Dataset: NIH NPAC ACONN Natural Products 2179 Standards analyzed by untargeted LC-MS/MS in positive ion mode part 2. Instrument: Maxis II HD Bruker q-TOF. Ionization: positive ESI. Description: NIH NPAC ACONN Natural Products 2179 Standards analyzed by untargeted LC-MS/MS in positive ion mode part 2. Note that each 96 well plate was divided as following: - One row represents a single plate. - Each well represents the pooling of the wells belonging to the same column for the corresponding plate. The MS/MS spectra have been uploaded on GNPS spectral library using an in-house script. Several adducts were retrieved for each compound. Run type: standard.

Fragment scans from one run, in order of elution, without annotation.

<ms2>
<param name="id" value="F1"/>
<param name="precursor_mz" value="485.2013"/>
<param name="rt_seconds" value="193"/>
<peakList>
<ion Mz="81.0685" int="1"/>
<ion Mz="109.1018" int="2"/>
<ion Mz="119.0849" int="3"/>
<ion Mz="132.0951" int="2"/>
<ion Mz="146.0741" int="2"/>
<ion Mz="149.0980" int="1"/>
<ion Mz="161.0488" int="2"/>
<ion Mz="195.0650" int="5"/>
<ion Mz="209.0806" int="10"/>
<ion Mz="210.0828" int="2"/>
<ion Mz="213.0809" int="3"/>
<ion Mz="235.9955" int="2"/>
<ion Mz="281.0979" int="3"/>
<ion Mz="295.1170" int="13"/>
<ion Mz="299.1119" int="19"/>
<ion Mz="332.0607" int="2"/>
<ion Mz="371.1685" int="2"/>
<ion Mz="380.9946" int="2"/>
<ion Mz="381.1548" int="14"/>
<ion Mz="382.1536" int="2"/>
<ion Mz="385.0396" int="1"/>
<ion Mz="385.1431" int="9"/>
<ion Mz="425.2690" int="2"/>
<ion Mz="426.2644" int="2"/>
<ion Mz="456.0475" int="2"/>
<ion Mz="468.3565" int="1"/>
<ion Mz="469.9378" int="2"/>
<ion Mz="485.2023" int="100"/>
</peakList>
</ms2>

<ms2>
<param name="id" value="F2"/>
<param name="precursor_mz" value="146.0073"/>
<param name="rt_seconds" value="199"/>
<peakList>
<ion Mz="69.9344" int="10"/>
<ion Mz="70.9569" int="9"/>
<ion Mz="77.0011" int="9"/>
<ion Mz="77.9806" int="12"/>
<ion Mz="86.0045" int="45"/>
<ion Mz="86.9938" int="51"/>
<ion Mz="88.0838" int="8"/>
<ion Mz="90.0230" int="7"/>
<ion Mz="90.9488" int="16"/>
<ion Mz="91.9505" int="7"/>
<ion Mz="95.0088" int="100"/>
<ion Mz="96.0014" int="56"/>
<ion Mz="97.0053" int="16"/>
<ion Mz="102.9488" int="12"/>
<ion Mz="104.0155" int="48"/>
<ion Mz="109.9874" int="9"/>
<ion Mz="114.9147" int="7"/>
<ion Mz="114.9839" int="9"/>
<ion Mz="116.0058" int="9"/>
<ion Mz="116.9072" int="12"/>
<ion Mz="118.9709" int="11"/>
<ion Mz="120.9655" int="9"/>
<ion Mz="125.0116" int="12"/>
<ion Mz="134.9191" int="23"/>
<ion Mz="136.9209" int="24"/>
<ion Mz="137.9229" int="12"/>
<ion Mz="138.9524" int="7"/>
<ion Mz="139.9218" int="9"/>
</peakList>
</ms2>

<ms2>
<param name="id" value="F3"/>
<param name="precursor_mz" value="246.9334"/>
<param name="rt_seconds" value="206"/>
<peakList>
<ion Mz="87.9060" int="6"/>
<ion Mz="90.9026" int="28"/>
<ion Mz="92.8998" int="3"/>
<ion Mz="104.9940" int="4"/>
<ion Mz="108.9146" int="14"/>
<ion Mz="124.0871" int="13"/>
<ion Mz="125.0019" int="25"/>
<ion Mz="126.9249" int="4"/>
<ion Mz="127.9871" int="5"/>
<ion Mz="134.9812" int="5"/>
<ion Mz="140.9971" int="13"/>
<ion Mz="143.0135" int="23"/>
<ion Mz="143.9870" int="14"/>
<ion Mz="144.9353" int="3"/>
<ion Mz="153.8949" int="33"/>
<ion Mz="159.0075" int="93"/>
<ion Mz="168.9180" int="39"/>
<ion Mz="168.9925" int="25"/>
<ion Mz="169.0363" int="4"/>
<ion Mz="171.9047" int="90"/>
<ion Mz="184.0027" int="3"/>
<ion Mz="186.9299" int="100"/>
<ion Mz="187.0031" int="62"/>
<ion Mz="189.9156" int="27"/>
<ion Mz="193.9072" int="3"/>
<ion Mz="201.0499" int="4"/>
<ion Mz="204.9356" int="7"/>
</peakList>
</ms2>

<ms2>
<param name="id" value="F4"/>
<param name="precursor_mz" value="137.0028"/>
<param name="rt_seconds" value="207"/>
<peakList>
<ion Mz="76.9074" int="3"/>
<ion Mz="77.9867" int="41"/>
<ion Mz="78.0143" int="3"/>
<ion Mz="86.0031" int="42"/>
<ion Mz="86.9935" int="100"/>
<ion Mz="87.9283" int="4"/>
<ion Mz="87.9907" int="4"/>
<ion Mz="95.0091" int="80"/>
<ion Mz="95.9991" int="86"/>
<ion Mz="97.0024" int="13"/>
<ion Mz="99.0065" int="6"/>
<ion Mz="100.0031" int="3"/>
<ion Mz="104.0143" int="66"/>
<ion Mz="108.0133" int="6"/>
<ion Mz="113.1549" int="4"/>
<ion Mz="116.0046" int="13"/>
<ion Mz="125.0130" int="5"/>
</peakList>
</ms2>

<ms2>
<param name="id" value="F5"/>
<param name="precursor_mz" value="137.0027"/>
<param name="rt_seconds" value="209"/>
<peakList>
<ion Mz="72.9455" int="4"/>
<ion Mz="77.9874" int="29"/>
<ion Mz="78.9786" int="4"/>
<ion Mz="78.9938" int="3"/>
<ion Mz="86.0027" int="42"/>
<ion Mz="86.9927" int="80"/>
<ion Mz="87.9914" int="4"/>
<ion Mz="95.0097" int="100"/>
<ion Mz="95.9999" int="86"/>
<ion Mz="97.9968" int="3"/>
<ion Mz="99.0058" int="4"/>
<ion Mz="102.9525" int="5"/>
<ion Mz="104.0139" int="44"/>
<ion Mz="107.0196" int="3"/>
<ion Mz="109.9875" int="3"/>
<ion Mz="116.0074" int="15"/>
<ion Mz="116.0848" int="4"/>
<ion Mz="116.9967" int="6"/>
<ion Mz="120.0089" int="3"/>
<ion Mz="125.0107" int="13"/>
</peakList>
</ms2>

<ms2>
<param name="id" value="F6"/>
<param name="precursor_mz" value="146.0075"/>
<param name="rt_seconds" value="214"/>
<peakList>
<ion Mz="72.9383" int="9"/>
<ion Mz="72.9908" int="14"/>
<ion Mz="75.9398" int="11"/>
<ion Mz="78.0151" int="16"/>
<ion Mz="86.0024" int="21"/>
<ion Mz="86.9940" int="62"/>
<ion Mz="87.9047" int="9"/>
<ion Mz="88.9668" int="24"/>
<ion Mz="89.9467" int="17"/>
<ion Mz="90.9456" int="18"/>
<ion Mz="91.9481" int="13"/>
<ion Mz="95.0086" int="100"/>
<ion Mz="95.9990" int="52"/>
<ion Mz="104.0153" int="57"/>
<ion Mz="105.0037" int="14"/>
<ion Mz="106.9149" int="11"/>
<ion Mz="107.0039" int="13"/>
<ion Mz="108.9582" int="28"/>
<ion Mz="114.9683" int="16"/>
<ion Mz="116.0045" int="10"/>
<ion Mz="116.9111" int="13"/>
<ion Mz="116.9952" int="12"/>
<ion Mz="118.9267" int="10"/>
<ion Mz="119.9020" int="10"/>
<ion Mz="126.9683" int="11"/>
<ion Mz="134.0007" int="10"/>
<ion Mz="134.9186" int="15"/>
<ion Mz="137.9268" int="9"/>
</peakList>
</ms2>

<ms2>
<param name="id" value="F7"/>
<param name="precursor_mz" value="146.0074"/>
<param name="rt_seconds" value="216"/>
<peakList>
<ion Mz="70.9541" int="14"/>
<ion Mz="72.9378" int="35"/>
<ion Mz="77.9867" int="20"/>
<ion Mz="78.9900" int="24"/>
<ion Mz="79.0127" int="16"/>
<ion Mz="80.0084" int="22"/>
<ion Mz="85.9889" int="22"/>
<ion Mz="86.9793" int="26"/>
<ion Mz="86.9938" int="93"/>
<ion Mz="87.9948" int="27"/>
<ion Mz="90.9480" int="42"/>
<ion Mz="95.0089" int="61"/>
<ion Mz="95.9797" int="16"/>
<ion Mz="95.9978" int="36"/>
<ion Mz="96.0141" int="18"/>
<ion Mz="97.0018" int="49"/>
<ion Mz="100.9433" int="16"/>
<ion Mz="104.0158" int="100"/>
<ion Mz="106.9772" int="25"/>
<ion Mz="108.0131" int="20"/>
<ion Mz="108.9599" int="30"/>
<ion Mz="109.9856" int="21"/>
<ion Mz="116.0072" int="25"/>
<ion Mz="116.9817" int="36"/>
<ion Mz="117.0757" int="24"/>
<ion Mz="123.9846" int="19"/>
<ion Mz="125.0143" int="58"/>
<ion Mz="136.9238" int="21"/>
</peakList>
</ms2>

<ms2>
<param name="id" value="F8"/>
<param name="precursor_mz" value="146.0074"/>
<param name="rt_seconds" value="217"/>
<peakList>
<ion Mz="70.9590" int="10"/>
<ion Mz="72.9369" int="25"/>
<ion Mz="74.9360" int="10"/>
<ion Mz="77.9896" int="15"/>
<ion Mz="86.0000" int="39"/>
<ion Mz="86.9934" int="67"/>
<ion Mz="88.9368" int="8"/>
<ion Mz="88.9680" int="27"/>
<ion Mz="90.9466" int="11"/>
<ion Mz="95.0087" int="100"/>
<ion Mz="96.0006" int="26"/>
<ion Mz="98.9632" int="6"/>
<ion Mz="100.9443" int="5"/>
<ion Mz="100.9861" int="13"/>
<ion Mz="104.0148" int="64"/>
<ion Mz="106.9256" int="8"/>
<ion Mz="108.9600" int="6"/>
<ion Mz="114.9939" int="14"/>
<ion Mz="116.0045" int="31"/>
<ion Mz="116.9127" int="8"/>
<ion Mz="117.9732" int="10"/>
<ion Mz="119.9136" int="10"/>
<ion Mz="123.9934" int="10"/>
<ion Mz="135.9253" int="21"/>
</peakList>
</ms2>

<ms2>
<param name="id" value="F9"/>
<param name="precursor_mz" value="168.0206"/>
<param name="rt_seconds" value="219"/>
<peakList>
<ion Mz="79.0041" int="10"/>
<ion Mz="84.9612" int="7"/>
<ion Mz="88.0072" int="18"/>
<ion Mz="90.9047" int="12"/>
<ion Mz="91.9825" int="9"/>
<ion Mz="92.9945" int="36"/>
<ion Mz="93.0571" int="6"/>
<ion Mz="94.0235" int="9"/>
<ion Mz="95.9983" int="9"/>
<ion Mz="100.0017" int="100"/>
<ion Mz="101.0044" int="44"/>
<ion Mz="101.9984" int="100"/>
<ion Mz="102.9721" int="22"/>
<ion Mz="102.9983" int="9"/>
<ion Mz="103.9725" int="10"/>
<ion Mz="108.0173" int="90"/>
<ion Mz="109.0059" int="94"/>
<ion Mz="110.0095" int="32"/>
<ion Mz="111.0030" int="45"/>
<ion Mz="112.0074" int="12"/>
<ion Mz="120.9820" int="19"/>
<ion Mz="121.9521" int="7"/>
<ion Mz="124.9771" int="7"/>
<ion Mz="137.0128" int="11"/>
<ion Mz="138.0187" int="50"/>
<ion Mz="138.9937" int="16"/>
<ion Mz="139.9904" int="9"/>
<ion Mz="140.9896" int="6"/>
</peakList>
</ms2>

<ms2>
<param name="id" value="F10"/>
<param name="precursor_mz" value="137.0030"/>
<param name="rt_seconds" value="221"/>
<peakList>
<ion Mz="77.9855" int="19"/>
<ion Mz="78.0110" int="4"/>
<ion Mz="86.0031" int="21"/>
<ion Mz="86.9928" int="69"/>
<ion Mz="87.9985" int="4"/>
<ion Mz="95.0098" int="100"/>
<ion Mz="96.0002" int="81"/>
<ion Mz="97.0026" int="11"/>
<ion Mz="99.0054" int="4"/>
<ion Mz="102.9502" int="6"/>
<ion Mz="104.0142" int="30"/>
<ion Mz="106.9987" int="3"/>
<ion Mz="115.0346" int="4"/>
<ion Mz="116.0070" int="9"/>
</peakList>
</ms2>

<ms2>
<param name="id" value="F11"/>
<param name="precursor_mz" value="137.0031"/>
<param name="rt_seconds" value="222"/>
<peakList>
<ion Mz="77.9880" int="23"/>
<ion Mz="86.0027" int="22"/>
<ion Mz="86.9931" int="61"/>
<ion Mz="87.9905" int="9"/>
<ion Mz="95.0101" int="100"/>
<ion Mz="95.9988" int="60"/>
<ion Mz="99.0057" int="6"/>
<ion Mz="100.0047" int="3"/>
<ion Mz="100.9840" int="4"/>
<ion Mz="104.0144" int="46"/>
<ion Mz="116.0074" int="4"/>
<ion Mz="118.9476" int="4"/>
<ion Mz="125.0122" int="8"/>
</peakList>
</ms2>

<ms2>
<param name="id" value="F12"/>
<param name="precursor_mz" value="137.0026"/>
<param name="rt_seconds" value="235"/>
<peakList>
<ion Mz="76.9987" int="7"/>
<ion Mz="77.9896" int="39"/>
<ion Mz="78.9945" int="10"/>
<ion Mz="86.0026" int="56"/>
<ion Mz="86.9926" int="100"/>
<ion Mz="87.9290" int="17"/>
<ion Mz="87.9915" int="7"/>
<ion Mz="88.9512" int="6"/>
<ion Mz="91.0386" int="6"/>
<ion Mz="95.0095" int="79"/>
<ion Mz="95.9990" int="90"/>
<ion Mz="104.0167" int="55"/>
<ion Mz="107.0026" int="12"/>
<ion Mz="108.0152" int="7"/>
<ion Mz="116.0049" int="6"/>
<ion Mz="117.8618" int="4"/>
<ion Mz="125.0133" int="16"/>
</peakList>
</ms2>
